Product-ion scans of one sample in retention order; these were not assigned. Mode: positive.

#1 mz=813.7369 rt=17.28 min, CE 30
672.6036	31
616.5992	9
330.8329	9
288.9741	7
250.2539	28
197.0811	13
184.0731	100
88.1118	25

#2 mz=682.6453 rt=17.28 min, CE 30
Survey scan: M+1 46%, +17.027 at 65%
361.8371	87
315.4764	79
298.5308	100
245.3544	90
191.5039	86
137.5745	96

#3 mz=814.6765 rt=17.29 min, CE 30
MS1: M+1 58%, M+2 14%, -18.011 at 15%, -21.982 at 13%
634.6093	8
618.6242	6
616.6011	26
604.6121	7
276.3061	4
268.2632	4
259.0928	5
250.2527	100
238.2533	16
184.0733	69

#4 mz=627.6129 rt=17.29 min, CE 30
609.5994	62
607.1324	20
591.5814	40
356.1262	21
287.2765	27
286.2745	20
269.2687	42
268.2621	39
252.2595	50
251.2551	68
250.2518	100
239.2569	34
89.0597	30

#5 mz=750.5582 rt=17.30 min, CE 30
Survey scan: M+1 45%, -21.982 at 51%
112.2497	4
105.1023	4
95.9674	4
88.1119	100

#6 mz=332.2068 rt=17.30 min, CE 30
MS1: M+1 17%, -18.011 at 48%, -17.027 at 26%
251.7458	59
217.1054	73
109.2781	56
88.1123	100

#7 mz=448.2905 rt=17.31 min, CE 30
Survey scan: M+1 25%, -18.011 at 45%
231.0940	19
198.3120	16
160.4019	17
88.1119	100
59.0604	28
53.2234	18

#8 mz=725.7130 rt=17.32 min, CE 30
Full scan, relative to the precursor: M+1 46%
471.4857	68
102.1278	100

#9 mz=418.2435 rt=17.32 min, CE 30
397.7288	58
171.5282	52
110.6316	55
102.1277	60
91.3012	51
88.1124	100
62.6135	55
55.4429	52

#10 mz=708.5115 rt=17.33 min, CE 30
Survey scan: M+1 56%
663.4506	31
607.3907	100
551.3306	98
495.2662	97
439.2041	14
290.9406	12
125.9028	12

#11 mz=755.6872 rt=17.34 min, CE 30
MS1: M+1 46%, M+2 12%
436.0492	84
217.2833	89
144.6715	79
111.5591	88
82.7126	100

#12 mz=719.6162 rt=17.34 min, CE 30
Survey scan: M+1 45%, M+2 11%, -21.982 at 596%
719.6150	100
659.5955	4
80.0693	1
79.9576	5

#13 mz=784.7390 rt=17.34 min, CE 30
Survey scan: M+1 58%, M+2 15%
184.0728	13
88.1119	100

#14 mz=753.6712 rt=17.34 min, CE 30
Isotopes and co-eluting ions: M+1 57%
658.3043	55
357.6649	55
228.0695	52
184.0733	100

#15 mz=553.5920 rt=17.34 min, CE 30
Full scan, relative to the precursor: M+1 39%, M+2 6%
258.0287	77
184.9082	65
115.0836	66
97.1008	86
71.0853	100
59.0601	88

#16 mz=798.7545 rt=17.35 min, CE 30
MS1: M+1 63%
636.6198	8
620.6238	9
619.6187	5
618.6094	27
617.6053	9
606.6099	5
269.2671	9
268.2634	10
252.2596	23
251.2561	86
250.2526	100
240.2612	4
239.2567	14
238.2522	18
184.0730	5
102.1274	29

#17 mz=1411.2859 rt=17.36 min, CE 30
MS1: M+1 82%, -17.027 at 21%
1388.8660	24
1091.2559	24
1016.5452	21
823.9170	22
624.1667	20
611.3647	22
606.8782	21
592.3904	23
587.9516	25
582.8976	21
540.5835	23
538.1535	20
491.2878	22
451.9391	23
449.3423	22
437.3612	20
408.8037	21
287.2230	25
273.3256	23
270.2239	20
269.9767	23
256.0281	22
248.8736	20
214.8566	23
214.1305	21
173.0812	100
151.9558	20
149.0401	22

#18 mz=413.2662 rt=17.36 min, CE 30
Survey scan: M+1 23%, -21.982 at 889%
413.2682	100
321.7612	17
301.1412	35
130.4445	16
95.7555	15

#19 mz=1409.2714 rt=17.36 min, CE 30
704.6558	83
184.0716	100

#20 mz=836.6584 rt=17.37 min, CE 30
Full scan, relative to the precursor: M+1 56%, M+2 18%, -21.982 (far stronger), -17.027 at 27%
836.6571	100
186.0775	1
185.0764	1
184.0736	4
93.0737	1
92.9627	6

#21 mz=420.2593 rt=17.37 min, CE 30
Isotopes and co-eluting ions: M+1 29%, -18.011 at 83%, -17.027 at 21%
304.5043	90
181.9984	97
129.2935	84
88.1122	100
53.7016	87

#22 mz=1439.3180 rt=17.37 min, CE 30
485.7664	12
459.6082	13
184.0727	100
183.7257	11
170.5097	13
161.1638	12

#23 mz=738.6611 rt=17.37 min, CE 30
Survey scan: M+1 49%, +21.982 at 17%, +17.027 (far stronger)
725.8751	81
270.9960	92
200.0164	75
168.9578	79
88.1122	100

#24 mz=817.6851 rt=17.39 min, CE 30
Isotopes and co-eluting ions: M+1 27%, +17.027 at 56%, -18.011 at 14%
637.6219	5
620.6124	4
619.6163	12
618.6118	7
617.6051	4
499.3771	4
253.2643	4
252.2597	21
251.2562	51
250.2526	47
239.2569	8
238.2535	12
215.1651	5
184.0731	100
121.1013	3
86.0964	4

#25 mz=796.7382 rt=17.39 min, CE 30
634.6125	4
618.6182	8
616.6021	20
604.6029	5
384.3835	3
268.2632	7
251.2566	6
250.2528	100
238.2527	17

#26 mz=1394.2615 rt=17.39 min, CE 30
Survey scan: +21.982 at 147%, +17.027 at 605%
184.0735	100
152.7898	86

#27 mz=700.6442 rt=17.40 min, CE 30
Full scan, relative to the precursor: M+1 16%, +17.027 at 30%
395.0042	76
113.0594	100
79.8141	68

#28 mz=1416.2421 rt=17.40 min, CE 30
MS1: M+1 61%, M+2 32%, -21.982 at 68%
719.6110	44
603.4449	23
434.4827	22
283.7043	24
232.1122	21
184.0727	100

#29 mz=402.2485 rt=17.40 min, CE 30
375.3284	56
166.0924	47
88.1119	100
77.0085	54

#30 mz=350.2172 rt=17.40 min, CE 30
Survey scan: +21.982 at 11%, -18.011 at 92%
97.9176	90
80.4103	100

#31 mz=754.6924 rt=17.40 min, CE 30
466.3073	98
441.2118	100
311.1690	94
214.1202	95

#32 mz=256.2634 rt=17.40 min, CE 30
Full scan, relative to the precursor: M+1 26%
256.2632	100
230.5204	16
196.5902	16
177.9203	17
146.8172	15
100.7129	15

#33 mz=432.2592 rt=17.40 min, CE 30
159.0650	37
94.1311	25
88.1119	100
54.9445	29

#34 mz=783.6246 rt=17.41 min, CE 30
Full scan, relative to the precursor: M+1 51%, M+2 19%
564.3480	23
184.0739	100
88.1121	77

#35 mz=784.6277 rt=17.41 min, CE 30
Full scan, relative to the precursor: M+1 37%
672.6541	16
548.7833	18
196.8323	13
184.0730	70
130.8335	13
121.0050	13
92.8740	14
88.1120	100

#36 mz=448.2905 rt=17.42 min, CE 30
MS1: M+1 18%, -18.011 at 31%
431.7830	20
345.3112	19
99.0442	23
88.1119	100

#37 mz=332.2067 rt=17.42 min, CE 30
266.8225	78
90.0706	90
88.1118	100
76.1075	83

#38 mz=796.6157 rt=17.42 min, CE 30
634.6117	4
618.6184	8
616.6021	20
604.6022	4
384.3833	3
268.2631	7
251.2575	3
250.2527	100
238.2527	17

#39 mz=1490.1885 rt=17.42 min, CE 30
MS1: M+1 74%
882.8351	7
855.9860	8
605.5868	100
546.4017	8
531.5343	7
392.2946	11
353.3046	52
288.9978	7
247.0748	6

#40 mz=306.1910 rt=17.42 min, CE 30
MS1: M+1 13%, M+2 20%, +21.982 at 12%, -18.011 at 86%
284.9658	82
208.0650	89
125.8310	87
99.0814	86
90.1114	100

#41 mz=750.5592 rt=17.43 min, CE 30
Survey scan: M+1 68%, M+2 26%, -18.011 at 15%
750.5529	5
608.5929	8
153.8566	5
128.9826	5
88.1120	100
82.0128	5
80.0545	4

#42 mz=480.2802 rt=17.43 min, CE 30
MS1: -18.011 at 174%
303.2533	43
89.0597	40
88.1121	100
69.9985	43
68.9652	42

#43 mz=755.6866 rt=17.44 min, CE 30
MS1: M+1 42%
309.9850	93
296.6645	93
217.7339	80
105.5252	86
103.4878	81
102.6974	100
89.7115	90

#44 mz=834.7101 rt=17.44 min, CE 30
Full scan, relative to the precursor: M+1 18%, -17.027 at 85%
186.0775	13
185.0765	26
184.0731	100

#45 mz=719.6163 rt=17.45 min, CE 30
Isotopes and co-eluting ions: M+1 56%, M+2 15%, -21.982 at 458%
719.6154	100
659.5896	2
526.8023	1
425.4931	1
293.1457	1
174.1340	1
162.0772	1
79.9577	6

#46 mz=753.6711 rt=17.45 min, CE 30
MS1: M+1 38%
607.9251	73
232.7843	61
184.0730	100
168.5671	69

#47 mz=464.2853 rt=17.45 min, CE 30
327.3801	28
306.2994	26
159.4148	24
90.4711	26
89.1836	25
74.0965	100
69.7214	25
61.8289	26

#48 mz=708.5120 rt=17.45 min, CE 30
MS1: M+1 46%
663.4545	36
612.2658	12
607.3895	80
551.3276	95
495.2668	100
439.2046	16
413.2321	11
209.8897	12
82.0387	13

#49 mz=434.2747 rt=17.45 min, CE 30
378.1117	40
110.8750	38
88.1118	100
59.0603	65

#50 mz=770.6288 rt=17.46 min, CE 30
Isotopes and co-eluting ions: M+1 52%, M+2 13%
727.5515	21
686.3942	17
406.3094	24
365.3050	100
184.0743	23
164.1369	13

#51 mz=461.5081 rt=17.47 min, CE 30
362.0151	29
349.4053	30
159.0663	35
111.1170	44
102.1273	35
97.1013	79
88.1121	45
83.0858	52
71.0852	28
69.0698	41
59.0604	100
57.0700	35
53.9671	26

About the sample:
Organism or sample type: Caenorhabditis elegans
Acquired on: Thermo Orbitrap ID-X Tribrid
Medium: NGM plates with OP50, 51 mM NaCl
Time: day 1 adult
Genotype: wild type
Material: whole worms (day 1 adults)
Method: positive mode lipidomics, C18
Sample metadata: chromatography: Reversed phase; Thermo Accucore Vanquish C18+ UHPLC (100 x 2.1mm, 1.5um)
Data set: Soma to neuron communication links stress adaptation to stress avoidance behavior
